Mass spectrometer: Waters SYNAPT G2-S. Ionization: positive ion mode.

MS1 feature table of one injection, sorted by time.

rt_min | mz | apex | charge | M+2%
6.78 | 166.085 | 6.9e2 | - | -
6.78 | 303.158 | 6.1e2 | - | -
6.86 | 337.253 | 2.1e3 | - | -
6.86 | 455.224 | 1.9e3 | - | -
6.86 | 301.179 | 1.9e3 | - | -
6.86 | 339.268 | 1.9e3 | - | -
6.86 | 425.214 | 1.7e3 | - | -
6.86 | 509.234 | 1.6e3 | - | -
6.86 | 395.240 | 1.6e3 | - | -
6.86 | 537.262 | 1.5e3 | - | -
6.86 | 495.220 | 1.4e3 | - | -
6.86 | 144.992 | 1.3e3 | - | -
6.86 | 469.204 | 1.1e3 | - | -
6.86 | 303.196 | 1.0e3 | - | -
6.86 | 309.166 | 9.9e2 | - | -
6.86 | 347.184 | 8.9e2 | - | -
6.86 | 243.211 | 8.9e2 | - | -
6.86 | 261.185 | 8.7e2 | - | -
6.86 | 414.270 | 8.3e2 | - | -
6.86 | 137.097 | 8.1e2 | - | -
6.86 | 375.216 | 7.9e2 | - | -
6.86 | 207.138 | 7.4e2 | - | -
6.86 | 291.157 | 7.3e2 | - | -
6.86 | 379.210 | 7.0e2 | - | -
6.92 | 175.149 | 1.8e3 | - | -
6.92 | 457.180 | 1.6e3 | - | -
6.92 | 323.183 | 1.5e3 | - | -
6.92 | 465.211 | 1.1e3 | - | -
6.92 | 377.230 | 1.0e3 | - | -
6.92 | 541.294 | 4.6e2 | - | -
7.00 | 309.205 | 1.3e3 | - | -
7.00 | 227.180 | 6.1e2 | - | -
7.06 | 173.133 | 1.7e3 | - | -
7.06 | 523.250 | 1.7e3 | - | -
7.06 | 232.997 | 1.7e3 | - | -
7.06 | 263.202 | 1.3e3 | - | -
7.06 | 215.180 | 1.2e3 | - | -
7.06 | 291.232 | 6.9e2 | - | -
7.06 | 191.145 | 4.9e2 | - | -
7.14 | 325.163 | 1.6e3 | - | -
7.14 | 483.254 | 9.8e2 | - | -
7.14 | 331.190 | 9.0e2 | - | -
7.20 | 117.960 | 7.9e2 | - | -
7.20 | 308.207 | 6.3e2 | - | -
7.20 | 481.280 | 3.1e2 | - | -
7.26 | 301.076 | 1.9e3 | - | -
7.26 | 523.288 | 1.7e3 | - | -
7.26 | 321.206 | 4.4e2 | - | -
7.26 | 273.167 | 3.8e2 | - | -
7.34 | 265.119 | 2.1e3 | - | -
7.34 | 485.268 | 2.1e3 | - | -
7.34 | 337.236 | 1.8e3 | - | -
7.34 | 383.167 | 1.3e3 | - | -
7.34 | 493.242 | 5.0e2 | - | -
7.34 | 182.059 | 3.5e2 | - | -
7.34 | 309.202 | 2.4e2 | - | -
7.40 | 271.188 | 2.0e3 | - | -
7.40 | 419.204 | 1.9e3 | - | -
7.40 | 410.290 | 1.5e3 | - | -
7.40 | 495.257 | 1.3e3 | - | -
7.40 | 479.274 | 1.2e3 | - | -
7.40 | 441.186 | 1.1e3 | - | -
7.40 | 513.219 | 2.7e2 | - | -
7.40 | 503.261 | 2.5e2 | - | -
7.47 | 305.173 | 4.2e2 | - | -
7.47 | 280.097 | 3.3e2 | - | -
7.53 | 230.248 | 2.1e3 | - | -
7.53 | 392.279 | 1.5e3 | - | -
7.53 | 405.224 | 1.4e3 | - | -
7.53 | 149.024 | 7.2e2 | - | -
7.53 | 471.255 | 6.9e2 | - | -
7.53 | 119.089 | 5.4e2 | - | -
7.53 | 504.273 | 3.1e2 | - | -
7.53 | 363.214 | 2.3e2 | - | -
7.53 | 134.071 | 2.2e2 | - | -
7.61 | 115.965 | 1.8e3 | - | -
7.61 | 493.278 | 1.5e3 | - | -
7.61 | 323.183 | 1.1e3 | - | -
7.61 | 537.304 | 6.5e2 | - | -
7.61 | 289.175 | 3.2e2 | - | -
7.61 | 526.252 | 2.0e2 | - | -
7.67 | 464.283 | 9.5e2 | 1 | -
7.67 | 309.207 | 2.5e2 | - | -
7.67 | 497.265 | 2.4e2 | - | -
7.73 | 505.277 | 8.8e2 | - | -
7.73 | 293.170 | 7.2e2 | - | -
7.73 | 371.162 | 4.2e2 | - | -
7.73 | 143.982 | 3.3e2 | - | -
7.73 | 507.287 | 2.6e2 | - | -
7.73 | 288.921 | 2.4e2 | - | -
7.80 | 421.219 | 1.3e3 | - | -
7.80 | 293.174 | 6.7e2 | - | -
7.80 | 140.995 | 4.0e2 | - | -
7.86 | 259.166 | 7.0e2 | - | -
7.86 | 343.188 | 4.6e2 | - | -
7.86 | 153.067 | 3.4e2 | - | -
7.86 | 521.273 | 2.0e2 | - | -
7.94 | 329.208 | 1.6e3 | - | -
7.94 | 165.991 | 5.7e2 | - | -
7.94 | 143.959 | 4.3e2 | - | -
7.94 | 251.163 | 3.7e2 | - | -
7.94 | 327.195 | 3.3e2 | - | -
7.94 | 116.973 | 3.3e2 | - | -
7.94 | 142.985 | 3.0e2 | - | -
7.94 | 303.193 | 2.9e2 | - | -
7.94 | 116.963 | 2.6e2 | - | -
7.94 | 140.962 | 1.9e2 | - | -
7.94 | 333.149 | 1.8e2 | - | -
7.94 | 221.074 | 1.7e2 | - | -
8.00 | 293.209 | 7.9e2 | - | -
8.00 | 245.151 | 7.7e2 | - | -
8.00 | 345.202 | 7.1e2 | - | -
8.00 | 235.167 | 5.4e2 | - | -
8.08 | 323.162 | 9.1e2 | - | -
8.08 | 282.219 | 6.3e2 | - | -
8.08 | 157.084 | 3.5e2 | - | -
8.08 | 226.159 | 3.2e2 | - | -
8.08 | 221.117 | 2.6e2 | - | -
8.13 | 311.127 | 3.7e2 | - | -
8.13 | 285.134 | 2.8e2 | - | -
8.13 | 299.184 | 2.8e2 | - | -
8.13 | 167.987 | 2.4e2 | - | -
8.19 | 375.213 | 2.2e3 | - | -
8.19 | 354.285 | 1.4e3 | - | -
8.19 | 333.204 | 2.6e2 | - | -
8.27 | 325.199 | 7.0e2 | - | -
8.27 | 437.350 | 4.1e2 | - | -
8.27 | 102.955 | 4.1e2 | - | -
8.27 | 224.030 | 1.7e2 | - | -
8.33 | 200.201 | 1.1e3 | - | -
8.33 | 249.182 | 7.1e2 | - | -
8.33 | 321.203 | 5.7e2 | - | -
8.33 | 126.961 | 5.6e2 | - | -
8.33 | 132.057 | 3.5e2 | - | -
8.33 | 309.169 | 1.9e2 | - | -
8.41 | 790.458 | 2.2e3 | - | -
8.41 | 812.470 | 2.0e3 | - | -
8.41 | 385.179 | 9.9e2 | 1 | -
8.41 | 304.300 | 9.2e2 | - | -
8.41 | 765.967 | 7.5e2 | - | -
8.41 | 100.511 | 6.1e2 | - | -
8.41 | 143.960 | 4.2e2 | - | -
8.41 | 213.110 | 3.1e2 | - | -
8.41 | 133.975 | 3.1e2 | - | -
8.41 | 101.965 | 2.0e2 | - | -
8.41 | 295.226 | 1.8e2 | - | -
8.46 | 658.380 | 2.0e3 | 2 | -
8.46 | 636.365 | 1.8e3 | - | -
8.46 | 725.421 | 1.3e3 | - | -
8.46 | 614.355 | 9.7e2 | 2 | -
8.46 | 138.981 | 2.4e2 | - | -
8.46 | 271.155 | 2.2e2 | - | -
8.46 | 449.196 | 2.0e2 | - | -
8.46 | 137.965 | 1.8e2 | - | -
8.54 | 124.965 | 1.5e3 | - | -
8.54 | 263.199 | 9.2e2 | - | -
8.54 | 174.088 | 3.4e2 | - | -
8.54 | 383.310 | 3.3e2 | - | -
8.54 | 201.958 | 2.4e2 | - | -
8.60 | 282.280 | 9.8e2 | - | -
8.60 | 365.230 | 2.1e2 | - | -
8.60 | 240.234 | 1.8e2 | - | -
8.66 | 395.241 | 1.6e3 | - | -
8.66 | 313.235 | 1.2e3 | - | -
8.66 | 269.209 | 1.1e3 | - | -
8.66 | 163.076 | 1.0e3 | - | -
8.66 | 383.183 | 7.0e2 | - | -
8.66 | 757.462 | 3.5e2 | - | -
8.74 | 149.024 | 1.9e3 | - | -
8.74 | 141.984 | 1.9e3 | - | -
8.80 | 277.214 | 2.1e3 | - | -
8.80 | 279.194 | 1.2e3 | - | -
8.88 | 319.225 | 4.3e2 | - | -
8.88 | 140.992 | 3.5e2 | - | -
8.88 | 242.928 | 2.6e2 | - | -
8.93 | 561.396 | 1.8e3 | - | -
8.93 | 315.190 | 3.3e2 | - | -
9.01 | 738.434 | 1.7e3 | - | -
9.01 | 760.952 | 1.6e3 | - | -
9.01 | 678.480 | 1.5e3 | - | -
9.01 | 694.904 | 5.4e2 | - | -
9.01 | 181.072 | 4.3e2 | - | -
9.01 | 431.280 | 2.7e2 | - | -
9.07 | 283.224 | 2.1e3 | - | -
9.07 | 291.230 | 1.8e3 | - | -
9.07 | 550.431 | 1.6e3 | 1 | -
9.07 | 329.191 | 5.3e2 | - | -
9.13 | 363.250 | 1.9e3 | - | -
9.13 | 133.064 | 1.4e3 | - | -
9.21 | 309.204 | 2.1e3 | - | -
9.21 | 321.240 | 9.7e2 | - | -
9.21 | 311.127 | 5.3e2 | - | -
9.27 | 487.359 | 2.1e3 | - | -
9.27 | 307.225 | 8.7e2 | - | -
9.27 | 174.090 | 5.0e2 | - | -
9.35 | 677.479 | 1.9e3 | - | -
9.35 | 357.240 | 1.4e3 | - | -
9.35 | 305.245 | 1.4e3 | - | -
9.35 | 251.047 | 7.7e2 | - | -
9.35 | 634.455 | 7.0e2 | - | -
9.35 | 577.375 | 4.3e2 | - | -
9.35 | 236.998 | 4.1e2 | - | -
9.35 | 251.126 | 3.7e2 | - | -
9.35 | 398.242 | 2.9e2 | - | -
9.41 | 545.403 | 1.6e3 | - | -
9.41 | 735.522 | 1.5e3 | - | -
9.41 | 622.471 | 7.1e2 | - | -
9.41 | 362.303 | 6.7e2 | - | -
9.41 | 449.199 | 6.6e2 | - | -
9.41 | 164.931 | 4.4e2 | - | -
9.41 | 497.394 | 4.0e2 | - | -
9.41 | 283.263 | 3.9e2 | - | -
9.49 | 166.085 | 1.5e3 | - | -
9.49 | 501.376 | 1.3e3 | - | -
9.49 | 445.169 | 1.2e3 | - | -
9.49 | 114.067 | 1.0e3 | - | -
9.49 | 467.296 | 9.4e2 | - | -
9.49 | 351.251 | 8.8e2 | - | -
9.49 | 224.030 | 8.3e2 | - | -
9.49 | 319.261 | 7.1e2 | - | -
9.49 | 250.180 | 6.1e2 | - | -
9.49 | 220.113 | 5.5e2 | - | -
9.49 | 187.094 | 4.5e2 | - | -
9.49 | 114.092 | 4.3e2 | - | -
9.49 | 152.023 | 4.1e2 | - | -
9.49 | 430.243 | 4.0e2 | - | -
9.49 | 258.822 | 3.7e2 | - | -
9.49 | 124.966 | 3.5e2 | - | -
9.49 | 180.114 | 3.3e2 | - | -
9.49 | 235.131 | 2.8e2 | - | -
9.55 | 371.255 | 1.9e3 | - | -
9.55 | 647.470 | 1.5e3 | - | -
9.55 | 199.181 | 1.4e3 | - | -
9.55 | 531.386 | 1.0e3 | - | -
9.55 | 236.168 | 9.1e2 | - | -
9.55 | 405.173 | 8.3e2 | - | -
9.55 | 609.360 | 8.1e2 | - | -
9.55 | 226.160 | 6.3e2 | - | -
9.55 | 242.848 | 4.9e2 | - | -
9.55 | 329.229 | 4.9e2 | - | -
9.55 | 138.056 | 4.0e2 | - | -
9.55 | 601.271 | 2.6e2 | - | -
9.60 | 425.288 | 1.9e3 | - | -
9.60 | 591.388 | 1.4e3 | - | -
9.60 | 663.472 | 1.0e3 | - | -
9.60 | 663.461 | 7.9e2 | - | -
9.60 | 241.179 | 6.5e2 | - | -
9.60 | 399.251 | 5.5e2 | - | -
9.60 | 320.863 | 5.2e2 | - | -
9.60 | 339.157 | 3.5e2 | - | -
9.68 | 171.150 | 1.9e3 | 1 | -
9.68 | 301.075 | 1.8e3 | - | -
9.68 | 187.127 | 1.3e3 | - | -
9.68 | 793.562 | 1.3e3 | - | -
9.68 | 705.512 | 8.9e2 | - | -
9.68 | 623.381 | 7.1e2 | - | -
9.68 | 376.318 | 5.7e2 | - | -
9.68 | 104.071 | 5.5e2 | - | -
9.68 | 457.292 | 4.8e2 | - | -
9.68 | 634.875 | 4.5e2 | - | -
9.68 | 472.814 | 3.2e2 | - | -
9.74 | 282.221 | 1.8e3 | - | -
9.74 | 515.353 | 7.4e2 | - | -
9.74 | 369.261 | 7.3e2 | - | -
9.74 | 136.049 | 5.9e2 | - | -
9.74 | 359.203 | 4.7e2 | - | -
9.74 | 305.157 | 4.5e2 | - | -
9.74 | 137.071 | 3.6e2 | - | -
9.74 | 181.095 | 3.3e2 | - | -
9.74 | 608.783 | 3.1e2 | - | -
9.74 | 231.084 | 2.3e2 | - | -
9.82 | 343.132 | 1.7e3 | - | -
9.82 | 200.863 | 1.5e3 | - | -
9.82 | 565.385 | 1.4e3 | - | -
9.82 | 383.275 | 1.1e3 | - | -
9.82 | 427.302 | 1.0e3 | - | -
9.82 | 233.079 | 9.5e2 | - | -
9.82 | 216.837 | 8.5e2 | - | -
9.82 | 481.312 | 8.1e2 | - | -
9.82 | 258.279 | 6.3e2 | - | -
9.82 | 353.266 | 5.9e2 | - | -
9.82 | 229.069 | 4.2e2 | - | -
9.82 | 329.157 | 3.8e2 | - | -
9.82 | 145.106 | 3.1e2 | - | -
9.82 | 488.784 | 3.0e2 | - | -
9.82 | 114.894 | 2.7e2 | - | -
9.82 | 317.139 | 2.4e2 | - | -
9.82 | 133.087 | 2.3e2 | - | -
9.88 | 332.331 | 1.0e3 | - | -
9.88 | 455.277 | 8.6e2 | - | -
9.88 | 495.330 | 4.4e2 | - | -
9.88 | 107.061 | 3.8e2 | - | -
9.88 | 329.225 | 3.5e2 | - | -
9.96 | 327.100 | 1.9e3 | - | -
9.96 | 252.877 | 9.7e2 | - | -
9.96 | 343.075 | 5.9e2 | - | -
9.96 | 447.101 | 5.8e2 | - | -
9.96 | 151.098 | 5.0e2 | - | -
9.96 | 287.147 | 5.0e2 | - | -
9.96 | 185.889 | 3.9e2 | - | -
9.96 | 151.087 | 3.8e2 | - | -
9.96 | 338.343 | 3.3e2 | - | -
9.96 | 191.128 | 3.3e2 | - | -
9.96 | 493.223 | 3.1e2 | - | -
10.02 | 268.851 | 9.9e2 | - | -
10.02 | 250.179 | 8.5e2 | - | -
10.02 | 239.089 | 6.3e2 | - | -
10.02 | 336.838 | 6.1e2 | - | -
10.02 | 379.114 | 4.6e2 | - | -
10.02 | 302.079 | 3.8e2 | - | -
10.02 | 347.130 | 3.7e2 | - | -
10.02 | 410.851 | 3.3e2 | - | -
10.02 | 171.063 | 3.0e2 | - | -
10.02 | 556.769 | 2.5e2 | - | -
10.02 | 126.078 | 2.3e2 | - | -
10.02 | 302.145 | 2.3e2 | - | -
10.07 | 466.319 | 2.0e3 | - | -
10.07 | 261.110 | 1.7e3 | - | -
10.07 | 174.128 | 1.3e3 | - | -
10.07 | 148.113 | 1.2e3 | - | -
10.07 | 213.146 | 9.8e2 | - | -
10.07 | 289.125 | 9.4e2 | - | -
10.07 | 185.115 | 8.9e2 | - | -
10.07 | 176.119 | 8.6e2 | - | -
10.07 | 215.090 | 8.5e2 | - | -
10.07 | 182.059 | 8.1e2 | - | -
10.07 | 194.118 | 8.0e2 | - | -
10.07 | 441.297 | 7.6e2 | - | -
10.07 | 465.319 | 7.6e2 | - | -
10.07 | 174.082 | 7.3e2 | - | -
10.07 | 307.188 | 6.5e2 | - | -
10.07 | 164.119 | 6.0e2 | - | -
10.07 | 359.105 | 5.7e2 | - | -
10.07 | 280.097 | 4.6e2 | - | -
10.07 | 336.130 | 4.5e2 | - | -
10.07 | 318.123 | 4.1e2 | - | -
10.07 | 279.193 | 3.4e2 | - | -
10.07 | 178.097 | 3.2e2 | - | -
10.07 | 621.273 | 2.5e2 | - | -
10.15 | 363.251 | 1.2e3 | - | -
10.15 | 284.295 | 5.5e2 | - | -
10.15 | 455.334 | 3.6e2 | - | -
10.15 | 273.131 | 3.3e2 | - | -
10.15 | 444.245 | 2.6e2 | - | -
10.15 | 261.146 | 2.6e2 | - | -
10.21 | 257.136 | 1.5e3 | - | -
10.21 | 401.210 | 1.4e3 | - | -
10.21 | 352.898 | 6.9e2 | - | -
10.21 | 207.111 | 6.8e2 | - | -
10.21 | 293.173 | 4.0e2 | - | -
10.21 | 333.334 | 3.6e2 | - | -
10.21 | 398.241 | 3.1e2 | - | -
10.21 | 113.965 | 2.7e2 | - | -
10.29 | 339.287 | 1.9e3 | - | -
10.29 | 188.119 | 3.5e2 | - | -
10.29 | 313.162 | 3.4e2 | - | -
10.29 | 286.952 | 2.9e2 | - | -
10.29 | 231.251 | 2.8e2 | - | -
10.29 | 192.113 | 2.3e2 | - | -
10.29 | 124.076 | 2.1e2 | - | -
10.35 | 331.209 | 7.7e2 | - | -
10.35 | 175.133 | 5.5e2 | - | -
10.35 | 139.989 | 5.2e2 | - | -
10.35 | 336.835 | 5.1e2 | - | -
10.35 | 151.124 | 4.4e2 | - | -
10.35 | 178.135 | 4.1e2 | - | -
10.35 | 262.114 | 2.7e2 | - | -
10.35 | 269.136 | 2.5e2 | - | -
10.43 | 349.271 | 7.3e2 | - | -
10.43 | 734.808 | 6.3e2 | - | -
10.43 | 152.119 | 6.1e2 | - | -
10.43 | 382.315 | 5.5e2 | - | -
10.43 | 598.840 | 5.0e2 | - | -
10.43 | 572.832 | 4.1e2 | - | -
10.43 | 452.832 | 4.1e2 | - | -
10.43 | 384.846 | 4.0e2 | - | -
10.43 | 218.921 | 3.2e2 | - | -
10.43 | 153.065 | 2.6e2 | - | -
10.43 | 197.129 | 2.4e2 | - | -
10.43 | 396.873 | 2.4e2 | - | -
10.49 | 524.358 | 2.1e3 | - | -
10.49 | 361.147 | 1.2e3 | - | -
10.49 | 666.821 | 5.6e2 | - | -
10.49 | 139.099 | 5.4e2 | - | -
10.49 | 343.173 | 4.9e2 | - | -
10.49 | 244.924 | 4.3e2 | - | -
10.49 | 352.812 | 3.3e2 | - | -
10.49 | 240.004 | 2.8e2 | - | -
10.54 | 705.509 | 1.4e3 | - | -
10.54 | 193.132 | 4.9e2 | - | -
10.54 | 373.220 | 4.7e2 | - | -
10.54 | 786.824 | 4.2e2 | - | -
10.54 | 817.667 | 3.8e2 | - | -
10.54 | 338.108 | 2.7e2 | - | -
10.54 | 352.104 | 2.6e2 | - | -
10.54 | 740.757 | 2.1e2 | - | -
10.62 | 201.074 | 1.3e3 | - | -
10.62 | 271.152 | 9.8e2 | - | -
10.62 | 149.023 | 8.1e2 | - | -
10.62 | 397.329 | 7.5e2 | - | -
